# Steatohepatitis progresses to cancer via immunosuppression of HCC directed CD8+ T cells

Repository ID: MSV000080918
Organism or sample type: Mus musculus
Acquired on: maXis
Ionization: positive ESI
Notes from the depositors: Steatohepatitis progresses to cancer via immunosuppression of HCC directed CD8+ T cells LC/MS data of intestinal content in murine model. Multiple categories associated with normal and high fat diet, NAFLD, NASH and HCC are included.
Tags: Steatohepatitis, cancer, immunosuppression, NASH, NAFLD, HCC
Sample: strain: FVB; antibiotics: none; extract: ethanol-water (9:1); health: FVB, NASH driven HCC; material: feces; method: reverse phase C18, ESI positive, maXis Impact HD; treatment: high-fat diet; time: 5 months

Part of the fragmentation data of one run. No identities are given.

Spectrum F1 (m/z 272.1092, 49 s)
130.078 4
137.046 4
137.066 4
139.039 4
161.077 5
165.100 6
171.076 5
182.113 4
194.078 4
199.148 5
212.120 5
225.119 6
230.037 4
236.066 4
237.117 4
252.116 4
254.102 6
254.189 5
255.133 8
257.085 4
270.116 6
272.109 100

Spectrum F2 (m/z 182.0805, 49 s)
97.969 36
124.077 16
132.958 13
136.077 13
141.957 41
144.981 15
147.069 9
148.039 21
149.048 9
150.041 9
151.077 15
157.969 9
158.068 12
159.967 56
160.972 19
165.039 17
165.060 23
165.098 11
166.049 27
167.050 9
177.976 9
182.078 100

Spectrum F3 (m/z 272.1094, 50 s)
84.075 5
95.072 5
114.069 6
123.059 7
126.091 6
138.070 5
146.011 6
150.038 5
151.061 6
153.044 5
154.017 5
156.030 6
157.135 6
165.099 9
165.167 7
185.124 6
191.102 5
209.086 5
225.123 12
253.110 6
255.144 6
272.111 100

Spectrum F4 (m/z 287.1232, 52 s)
109.024 8
128.066 8
137.062 8
143.115 11
151.063 12
175.115 9
186.085 8
192.084 8
197.034 9
209.086 16
227.089 13
229.064 11
233.066 9
242.084 11
269.111 8
269.151 28
271.175 11
274.185 13
285.097 15
285.167 9
285.274 19
287.120 100

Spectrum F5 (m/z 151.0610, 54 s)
79.056 4
91.056 5
104.006 3
107.062 5
110.072 4
111.044 5
122.088 5
127.049 5
129.021 3
132.055 4
132.958 6
135.078 5
139.072 3
140.038 6
144.982 4
151.062 100

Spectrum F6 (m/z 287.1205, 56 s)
84.085 15
110.057 13
113.058 13
124.036 13
127.047 21
137.058 22
152.075 24
153.036 18
155.110 15
175.130 18
183.064 14
186.042 13
191.067 17
200.015 13
226.117 15
227.101 25
257.247 22
269.113 15
269.146 22
278.047 17
285.281 30
287.117 100

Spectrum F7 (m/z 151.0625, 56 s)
95.087 54
98.975 66
99.004 74
104.063 83
107.048 63
110.043 49
115.037 51
119.050 97
134.095 63
135.028 100
135.063 71
136.013 57
146.026 46

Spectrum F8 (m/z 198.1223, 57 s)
83.052 10
111.094 46
123.092 9
125.070 13
128.090 10
138.065 18
138.115 13
139.087 8
145.031 9
152.129 20
153.103 14
154.096 100
155.130 8
155.973 30
163.007 11
168.981 8
173.981 18
174.987 12
180.076 9
181.087 10
181.131 56
198.121 30

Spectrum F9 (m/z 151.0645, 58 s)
91.055 9
95.058 11
112.021 9
115.042 8
115.079 6
124.074 8
128.021 7
133.029 9
133.067 5
136.037 7
137.031 9
151.061 100

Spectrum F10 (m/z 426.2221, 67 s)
123.036 4
127.047 4
132.107 4
137.045 27
138.033 3
150.088 3
160.075 100
161.076 6
177.100 34
178.107 4
204.084 8
206.980 4
225.123 3
247.092 3
250.127 4
262.123 4
272.046 4
272.108 5
273.107 3
295.192 3
361.119 5
424.196 5

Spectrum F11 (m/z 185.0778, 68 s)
81.033 57
98.057 53
99.059 47
116.983 76
123.091 78
125.064 49
127.086 78
132.965 53
134.999 71
139.072 65
141.955 59
144.950 94
148.037 57
154.049 63
163.053 67
165.061 47
166.052 82
168.033 80
168.063 53
179.976 51
181.012 76
182.035 100

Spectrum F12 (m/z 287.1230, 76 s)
93.055 15
111.047 12
148.075 12
153.041 18
156.070 16
162.873 18
171.033 19
171.146 16
172.151 12
197.126 18
203.096 13
226.014 16
227.138 22
229.064 12
236.092 13
253.155 26
257.058 12
269.130 17
269.153 21
270.116 12
285.291 18
287.123 100

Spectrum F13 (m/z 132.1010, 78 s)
84.959 14
86.098 94
104.058 11
113.964 7
115.040 8
132.100 100

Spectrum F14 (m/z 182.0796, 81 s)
97.968 25
98.059 5
102.969 5
113.963 6
115.979 9
123.042 13
123.095 5
124.077 5
124.092 6
129.098 5
131.972 8
141.960 36
142.961 6
147.044 6
152.077 5
157.975 5
159.027 5
159.106 5
159.968 100
165.083 11
177.979 24
182.078 59

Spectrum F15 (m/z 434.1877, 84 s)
112.113 9
126.073 6
159.057 11
166.086 11
169.096 14
187.107 8
201.066 13
203.138 13
213.095 10
215.085 6
217.155 12
223.060 6
233.145 8
272.109 36
289.172 7
350.131 9
374.171 6
392.173 12
418.190 7
432.144 6
432.197 10
434.188 100

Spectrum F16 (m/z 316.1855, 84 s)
84.082 83
120.077 34
123.096 62
140.071 36
167.917 37
171.068 42
175.104 34
185.126 89
185.168 49
189.124 37
200.112 36
201.089 96
201.120 57
207.029 35
218.131 45
228.011 40
229.120 65
289.025 35
299.160 100
300.115 51
300.155 66
314.235 38

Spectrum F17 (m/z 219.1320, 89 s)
85.068 4
86.098 8
90.012 2
90.055 12
103.078 3
121.093 2
124.072 6
132.070 4
132.101 44
142.088 3
155.071 3
159.093 4
173.125 11
184.097 7
187.097 2
201.096 3
201.125 17
202.108 8
207.871 3
213.104 2
215.082 2
219.131 100

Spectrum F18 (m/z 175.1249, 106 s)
75.028 23
76.030 1
78.046 1
84.083 2
92.051 1
96.045 2
96.941 1
98.071 1
100.039 1
100.079 2
110.063 1
114.089 1
119.010 1
130.060 1
130.085 2
134.059 1
149.013 2
151.100 1
158.062 4
159.067 1
159.086 1
175.125 100

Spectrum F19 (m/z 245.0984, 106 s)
84.082 11
86.096 11
102.055 9
107.049 15
114.066 16
125.058 7
126.022 6
129.099 8
156.081 5
171.062 6
183.113 8
184.092 6
186.059 7
199.111 6
200.072 6
225.117 5
226.153 6
227.087 6
227.104 6
227.134 7
231.063 10
245.097 100

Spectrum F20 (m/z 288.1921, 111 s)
100.075 11
109.064 15
116.071 26
134.059 15
137.092 13
143.116 56
159.073 19
159.118 12
160.075 11
169.133 13
171.112 57
178.096 11
189.075 11
196.126 10
215.110 11
217.122 10
269.142 10
270.116 15
271.124 10
271.173 22
286.178 11
288.195 100

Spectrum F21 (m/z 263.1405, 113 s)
86.061 4
86.097 100
87.100 4
116.074 3
144.081 3
150.059 13
155.073 3
159.091 5
173.079 4
202.141 7
217.138 4
227.085 2
244.095 3
245.091 9
245.136 3
263.138 78

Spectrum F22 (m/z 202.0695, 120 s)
85.089 4
86.097 11
97.068 5
101.107 4
109.104 8
121.067 6
125.058 20
129.075 4
133.035 4
137.062 6
137.093 5
139.037 7
139.074 20
142.066 6
159.056 5
161.077 4
167.032 6
167.068 100
179.117 5
185.042 18
185.077 31
202.070 27

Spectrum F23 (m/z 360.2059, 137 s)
84.084 47
86.098 100
116.071 82
120.081 44
132.101 55
140.104 62
156.077 36
182.128 38
185.164 60
197.133 47
200.125 37
201.125 50
213.160 92
215.132 37
228.133 96
229.118 71
243.131 84
245.127 51
261.146 80
277.143 48
358.190 95
358.236 49

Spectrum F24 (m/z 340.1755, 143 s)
85.030 15
86.098 17
115.055 5
116.070 48
133.066 9
165.104 4
195.114 4
197.127 5
199.179 21
213.123 7
225.124 9
227.175 23
229.153 6
235.095 7
281.109 4
285.164 4
295.074 7
320.106 4
321.165 4
338.176 11
338.208 9
340.174 100

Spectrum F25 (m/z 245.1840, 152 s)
84.082 4
86.098 100
116.074 4
118.084 5
128.066 4
129.051 7
131.089 4
132.101 8
140.109 6
147.110 4
149.094 6
158.117 6
165.128 5
174.111 4
184.129 7
193.088 6
199.177 7
209.129 10
222.110 5
227.140 10
230.139 4
245.181 51

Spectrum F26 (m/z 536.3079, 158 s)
116.070 3
183.110 4
211.107 12
213.122 100
214.128 10
215.131 4
217.125 2
226.143 2
266.136 3
279.169 5
293.144 2
295.160 3
296.194 4
307.160 2
324.190 13
325.197 7
519.281 3
533.293 3
534.250 4
534.296 5
534.806 2
536.307 17

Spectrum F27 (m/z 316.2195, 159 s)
85.030 11
86.098 80
109.102 9
110.070 8
132.104 20
155.107 12
157.068 9
157.133 99
158.139 8
173.127 9
185.128 100
186.132 11
187.112 10
188.071 13
197.129 8
203.137 11
205.100 9
237.119 8
279.154 11
298.150 9
300.156 10
314.178 8

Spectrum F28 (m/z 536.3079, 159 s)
116.072 7
120.076 3
140.071 2
183.113 6
211.108 17
212.108 3
213.122 100
214.125 8
215.126 3
247.132 2
279.168 4
286.174 2
293.148 2
324.190 15
326.206 2
421.244 3
515.281 2
519.277 2
534.277 5
536.309 15

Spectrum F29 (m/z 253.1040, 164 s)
84.082 19
107.085 20
117.072 10
127.099 10
129.120 14
131.080 14
147.077 11
147.114 13
157.100 18
173.138 10
177.128 10
189.096 14
191.077 16
193.045 14
193.113 14
199.080 18
207.062 10
207.137 12
211.107 16
221.062 13
235.135 14
253.102 100

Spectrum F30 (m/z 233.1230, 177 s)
116.005 3
117.075 4
130.068 5
132.082 9
142.075 3
143.075 11
144.078 9
153.074 3
159.091 13
172.112 4
173.063 6
174.082 5
175.097 3
177.091 3
183.126 3
203.068 4
205.119 7
215.073 7
216.101 100
217.104 10
231.065 3
233.123 28

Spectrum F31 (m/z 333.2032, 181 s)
93.072 32
120.078 30
145.100 28
147.077 29
191.111 27
207.112 34
208.123 58
211.109 30
215.142 27
239.179 28
241.193 32
249.160 40
267.176 41
268.176 35
269.190 62
287.195 36
313.180 48
314.177 53
316.194 99
331.161 95
331.194 70
333.200 100

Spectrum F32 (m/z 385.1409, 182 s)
120.079 2
124.074 11
138.093 3
180.100 98
181.103 7
213.122 2
260.055 3
303.168 100
304.171 22
305.171 3
329.212 2
383.211 6

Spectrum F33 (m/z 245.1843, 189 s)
86.097 100
87.099 7
97.104 4
119.084 4
132.039 4
133.106 5
140.980 4
147.066 4
164.082 7
168.104 5
173.088 5
177.088 21
181.087 5
191.102 9
193.124 4
199.145 4
199.180 8
215.090 5
219.135 41
229.119 5
235.172 5
245.181 69

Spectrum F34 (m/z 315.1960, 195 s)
86.062 12
86.097 13
126.090 19
168.138 52
180.086 13
194.150 16
195.111 12
195.152 12
212.166 28
213.128 16
220.135 14
237.158 89
238.162 30
253.164 15
255.169 100
256.169 13
298.187 14
299.201 17
300.196 20
313.188 14
313.213 15
315.199 37

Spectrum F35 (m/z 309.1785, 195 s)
79.054 27
83.086 31
126.091 92
127.091 36
131.085 20
135.117 19
138.092 44
166.120 22
172.131 20
176.107 22
194.114 25
196.082 29
207.098 19
230.122 25
273.182 35
289.140 34
291.169 100
292.133 23
292.179 39
307.114 24
307.162 29
309.177 82

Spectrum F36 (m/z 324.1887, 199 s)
142.081 20
167.067 27
168.104 41
175.113 31
179.113 20
180.101 34
189.092 19
199.109 24
218.154 100
244.132 34
245.116 39
259.136 36
259.165 22
261.156 75
262.162 25
304.179 22
305.143 27
305.179 58
306.181 19
307.166 44
322.174 29
322.202 25

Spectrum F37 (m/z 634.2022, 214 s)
149.125 2
249.057 2
279.148 3
314.174 2
319.161 2
343.163 3
462.267 3
500.216 12
501.205 2
502.222 2
518.229 10
519.224 3
520.268 3
536.234 100
537.236 17
538.234 7
539.231 3
554.248 7
555.253 2
618.242 2
631.244 2
632.315 3

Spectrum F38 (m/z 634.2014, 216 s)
343.162 15
344.163 2
500.212 12
501.219 3
518.226 8
519.227 4
536.236 100
537.235 20
538.236 14
554.248 11

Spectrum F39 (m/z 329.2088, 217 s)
119.087 19
131.084 37
147.082 42
153.089 14
157.092 15
159.116 31
164.103 22
167.103 21
171.115 14
201.091 17
209.128 19
239.177 16
254.199 39
280.126 18
291.189 21
293.140 22
295.153 18
310.197 20
311.198 23
313.174 22
327.198 28
329.210 100

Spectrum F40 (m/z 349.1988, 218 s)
145.098 40
147.116 46
183.115 25
197.132 26
253.190 60
254.197 34
255.203 29
271.201 32
283.169 25
285.188 49
289.175 27
303.197 27
313.179 27
315.193 39
329.208 89
330.213 34
331.186 63
332.191 30
333.208 34
347.181 63
347.222 62
349.196 100

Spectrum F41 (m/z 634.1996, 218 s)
86.097 2
120.084 3
148.004 3
148.077 3
201.110 2
213.115 2
319.160 4
333.169 3
343.162 13
344.172 5
500.221 9
501.221 4
502.225 3
518.221 16
519.224 3
536.234 100
537.239 26
538.241 11
539.227 3
554.247 13
555.250 2
577.242 2

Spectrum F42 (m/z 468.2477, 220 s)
166.084 2
211.123 9
212.128 3
215.136 2
224.133 2
225.136 3
226.141 2
269.129 3
270.129 4
271.137 3
283.142 3
285.156 15
286.163 2
287.200 2
329.142 2
343.162 12
344.172 56
345.173 9
354.249 2
465.226 2
466.232 5
468.249 100

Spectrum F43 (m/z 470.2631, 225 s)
99.081 2
126.091 3
152.070 3
166.086 9
178.083 3
180.102 4
197.101 2
198.116 2
211.120 4
213.114 2
213.134 3
270.136 2
271.146 4
285.158 18
286.151 2
327.167 2
343.164 3
344.173 20
345.178 55
346.182 10
468.252 23
470.265 100

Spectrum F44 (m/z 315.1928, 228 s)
129.068 15
131.086 13
137.095 16
147.081 35
147.116 23
159.112 12
166.079 15
179.082 18
185.091 13
193.101 17
195.116 18
211.144 17
223.148 22
238.135 12
249.159 13
251.178 32
267.168 27
269.181 19
297.162 12
304.172 13
313.178 32
315.191 100

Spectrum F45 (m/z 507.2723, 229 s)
79.056 3
110.071 3
119.087 5
126.022 4
130.085 3
144.101 3
145.101 2
175.147 3
180.099 4
185.131 3
193.159 3
221.152 16
235.130 2
303.174 3
328.155 3
381.276 4
382.258 14
383.263 4
504.332 5
505.249 5
505.306 6
507.271 100

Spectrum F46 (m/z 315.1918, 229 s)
86.100 36
131.084 75
145.098 87
161.095 40
161.130 36
163.148 34
167.105 36
173.095 52
175.150 43
195.115 34
211.111 43
221.124 38
250.168 46
251.180 43
253.164 38
267.173 76
269.189 100
270.198 35
295.169 69
299.191 42
313.098 36
313.179 61

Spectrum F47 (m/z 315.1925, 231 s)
85.040 36
121.100 39
131.083 45
133.102 66
145.102 49
147.078 79
161.133 61
173.129 37
193.106 49
200.078 36
203.105 52
209.155 39
223.145 38
230.113 36
235.170 58
251.145 55
261.146 67
269.187 92
273.176 36
296.151 43
299.196 35
313.182 100

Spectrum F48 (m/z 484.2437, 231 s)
179.097 4
180.101 10
227.113 7
238.120 5
284.119 4
287.137 5
299.138 10
303.171 4
345.146 5
359.158 100
360.163 18
361.160 4
424.225 4
463.254 4
463.286 9
469.284 4
473.191 4
481.320 8
482.264 15
482.286 15
482.347 4
484.241 82

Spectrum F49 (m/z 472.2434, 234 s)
120.080 2
124.076 2
130.050 2
138.091 2
168.064 4
180.101 77
181.105 6
303.169 29
304.175 6
345.175 2
347.158 33
348.163 8
349.168 2
469.260 3
470.171 2
470.256 4
472.242 100

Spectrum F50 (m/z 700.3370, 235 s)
180.097 4
225.138 4
271.145 4
283.144 8
284.152 4
287.114 4
299.173 4
301.154 8
325.145 4
378.149 5
392.159 5
450.169 39
451.173 37
452.185 16
453.184 4
573.244 6
575.253 13
576.259 13
577.266 12
578.271 5
698.326 29
700.335 100

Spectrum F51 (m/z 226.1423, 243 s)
76.041 9
95.083 8
109.103 24
112.074 9
123.115 30
126.052 12
151.113 8
158.071 10
160.964 10
170.075 16
176.012 8
176.107 9
180.139 9
184.037 7
184.058 7
192.105 12
199.093 12
203.038 10
209.112 9
212.056 11
214.929 8
226.140 100

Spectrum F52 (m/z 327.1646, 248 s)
117.070 12
119.085 10
121.104 21
135.077 15
141.071 10
143.071 11
163.068 14
169.097 13
183.146 10
189.164 13
202.116 11
216.143 13
229.123 12
232.088 15
237.161 19
278.086 10
283.167 30
299.148 15
309.173 11
311.147 10
325.190 12
327.165 100

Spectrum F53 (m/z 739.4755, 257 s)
209.131 33
211.145 10
251.178 39
297.182 66
298.186 15
299.195 8
315.195 35
316.192 9
317.203 11
331.185 8
335.237 11
353.247 55
354.251 20
371.257 84
372.259 10
389.266 100
390.270 20
405.261 9
407.278 53
432.243 28
433.252 10
739.477 8

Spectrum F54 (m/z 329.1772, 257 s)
131.084 12
165.090 8
167.084 14
169.100 19
175.078 8
177.093 10
181.101 10
189.093 9
197.095 9
197.129 9
209.132 15
224.107 9
225.126 13
237.162 19
251.183 21
267.172 25
283.169 25
285.182 21
313.147 10
327.176 18
327.233 10
329.182 100

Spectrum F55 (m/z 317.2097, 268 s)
119.085 41
120.088 37
131.084 43
135.078 38
139.072 39
161.134 46
171.116 47
183.117 69
191.131 40
193.120 41
198.091 46
201.108 55
214.120 96
253.188 38
254.179 46
269.184 50
271.205 51
288.190 37
299.128 37
300.163 38
300.205 54
315.193 100

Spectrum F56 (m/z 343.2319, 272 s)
150.057 25
161.092 23
180.101 87
194.150 25
209.117 25
210.046 23
214.179 46
220.027 23
237.158 100
238.041 57
238.164 47
240.191 45
283.196 66
299.168 36
303.167 40
323.133 65
327.151 26
327.220 21
332.134 29
333.151 22
341.242 21
343.234 81

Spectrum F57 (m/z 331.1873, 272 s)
117.070 9
120.080 9
159.117 12
164.148 9
165.090 9
169.099 9
175.110 17
183.113 10
185.095 10
185.132 9
203.103 9
205.119 8
219.173 9
239.174 9
285.182 18
286.149 9
286.185 25
311.176 9
313.184 15
313.212 13
329.153 11
331.186 100

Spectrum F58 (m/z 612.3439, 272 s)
124.075 5
164.070 3
180.101 100
181.104 12
182.079 3
303.168 40
304.172 8
305.183 14
484.240 3
486.256 3
609.324 9
610.326 5
612.343 8

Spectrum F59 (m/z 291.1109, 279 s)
86.100 3
94.074 3
129.092 5
161.058 3
163.075 7
164.081 6
214.115 3
219.090 3
223.117 3
232.093 3
232.122 6
235.066 3
242.086 3
243.089 3
259.083 3
260.133 3
265.101 3
272.095 3
272.241 3
289.095 100
289.144 5
291.109 83

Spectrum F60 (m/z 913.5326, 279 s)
335.234 19
353.245 65
354.252 13
355.261 38
356.264 16
369.239 6
371.257 100
372.261 19
373.273 36
374.277 16
389.267 40
390.273 15
407.280 26
408.285 11
413.263 7
425.289 35
426.291 9
815.565 24
816.562 10
833.575 13
834.588 8
913.529 25

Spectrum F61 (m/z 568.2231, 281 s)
180.097 4
257.166 5
303.168 5
393.205 10
411.220 34
412.225 13
429.232 30
430.231 13
447.241 19
448.239 7
487.295 5
491.174 7
509.188 10
527.198 55
528.201 20
529.203 5
545.207 100
546.215 22
547.216 8
565.302 5
565.329 8
566.304 4

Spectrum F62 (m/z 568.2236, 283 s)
180.100 7
355.266 10
393.210 27
394.213 9
411.220 52
412.223 10
429.231 38
430.222 6
447.245 18
448.244 11
465.252 11
469.292 7
487.303 7
509.185 15
527.200 53
528.201 21
545.208 100
546.215 17
547.210 18
565.320 8
565.367 8
566.325 8

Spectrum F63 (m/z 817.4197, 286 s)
133.100 3
195.138 3
199.147 3
211.150 3
215.177 5
245.151 3
283.165 3
329.171 3
333.204 4
337.252 6
353.247 4
355.262 85
356.266 21
371.257 4
373.273 100
374.275 22
375.277 4
389.273 5
391.283 19
392.286 4
407.274 9
408.283 3
